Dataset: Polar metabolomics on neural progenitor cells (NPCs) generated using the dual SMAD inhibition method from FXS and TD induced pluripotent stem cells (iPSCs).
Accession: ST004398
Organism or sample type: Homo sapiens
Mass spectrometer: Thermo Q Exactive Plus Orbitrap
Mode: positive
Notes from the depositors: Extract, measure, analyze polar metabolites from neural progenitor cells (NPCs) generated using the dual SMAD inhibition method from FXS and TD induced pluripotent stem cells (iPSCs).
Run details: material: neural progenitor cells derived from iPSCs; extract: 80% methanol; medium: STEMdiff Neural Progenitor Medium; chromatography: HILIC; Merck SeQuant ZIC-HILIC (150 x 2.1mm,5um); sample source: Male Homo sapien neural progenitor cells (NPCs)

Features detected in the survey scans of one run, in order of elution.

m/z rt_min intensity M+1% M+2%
210.072 8.29 3.0e5 - -
358.164 8.29 2.4e5 - -
85.076 8.29 2.3e5 - -
378.115 8.29 2.2e5 - -
100.040 8.29 1.6e5 - -
147.511 8.29 1.3e5 - -
130.065 8.31 7.0e5 - -
147.056 8.31 3.4e5 - -
388.341 8.31 2.8e5 - -
144.138 8.31 2.0e5 - -
235.634 8.31 1.5e5 - -
244.165 8.34 4.7e5 - -
177.025 8.34 4.5e5 - -
260.074 8.34 3.2e5 - -
415.143 8.34 1.9e5 - -
250.050 8.34 1.9e5 - -
74.024 8.34 1.4e5 - -
196.056 8.34 1.1e5 - -
261.155 8.34 1.1e5 - -
116.034 8.36 4.9e5 - -
295.113 8.36 2.7e5 - -
317.095 8.36 2.2e5 - -
476.129 8.36 1.4e5 - -
94.045 8.36 1.3e5 - -
212.053 8.39 5.6e5 - -
352.054 8.39 4.4e5 - -
233.076 8.39 4.3e5 - -
204.134 8.39 3.4e5 - -
246.181 8.39 3.2e5 - -
238.092 8.39 3.1e5 - -
112.051 8.39 2.1e5 - -
157.074 8.39 1.9e5 - -
311.164 8.39 1.5e5 - -
89.071 8.39 1.3e5 - -
344.065 8.39 1.3e5 - -
360.150 8.39 1.1e5 - -
118.123 8.39 9.4e4 - -
278.134 8.41 2.1e5 - -
339.264 8.41 1.7e5 - -
183.101 8.41 1.4e5 - -
541.161 8.41 1.3e5 - -
416.373 8.41 1.2e5 - -
159.149 8.41 1.1e5 - -
220.118 8.41 9.1e4 - -
142.123 8.41 8.8e4 - -
235.128 8.43 5.9e5 - -
659.139 8.43 4.7e5 25 -
145.097 8.43 2.1e5 - -
284.196 8.43 1.7e5 - -
290.170 8.43 1.3e5 - -
160.116 8.43 9.3e4 - -
137.071 8.43 7.4e4 - -
114.092 8.46 6.2e5 - -
407.269 8.46 2.6e5 - -
76.022 8.46 2.6e5 - -
276.155 8.46 2.5e5 - -
308.040 8.46 2.1e5 - -
393.108 8.46 2.0e5 - -
653.122 8.46 1.7e5 - -
158.081 8.46 1.6e5 - -
408.050 8.46 1.6e5 - -
220.133 8.46 1.5e5 - -
120.081 8.46 1.4e5 - -
116.017 8.46 1.2e5 - -
681.120 8.46 1.2e5 - -
157.097 8.46 1.1e5 - -
170.092 8.46 1.1e5 - -
269.099 8.46 9.7e4 - -
101.116 8.46 8.0e4 - -
675.106 8.46 7.6e4 - -
162.022 8.48 5.5e5 - -
519.179 8.48 5.1e5 - -
386.068 8.48 4.6e5 - -
334.106 8.48 3.2e5 - -
245.059 8.48 3.1e5 - -
291.064 8.48 2.7e5 - -
263.087 8.48 2.6e5 - -
101.108 8.48 2.1e5 - -
349.117 8.48 1.5e5 - -
99.092 8.48 1.4e5 - -
269.211 8.48 1.1e5 - -
77.022 8.50 4.3e5 - -
76.021 8.50 3.6e5 - -
290.080 8.50 2.7e5 - -
301.187 8.50 2.1e5 - -
305.479 8.50 1.8e5 - -
202.180 8.50 1.8e5 - -
76.020 8.50 1.7e5 - -
310.736 8.50 1.7e5 - -
142.032 8.50 1.7e5 - -
145.133 8.50 1.1e5 - -
108.045 8.50 1.0e5 - -
154.017 8.53 3.0e5 - -
348.043 8.53 2.9e5 - -
372.151 8.53 1.6e5 - -
97.992 8.53 1.6e5 - -
212.164 8.53 1.4e5 - -
154.044 8.53 1.4e5 - -
239.149 8.53 1.2e5 - -
178.035 8.53 1.2e5 - -
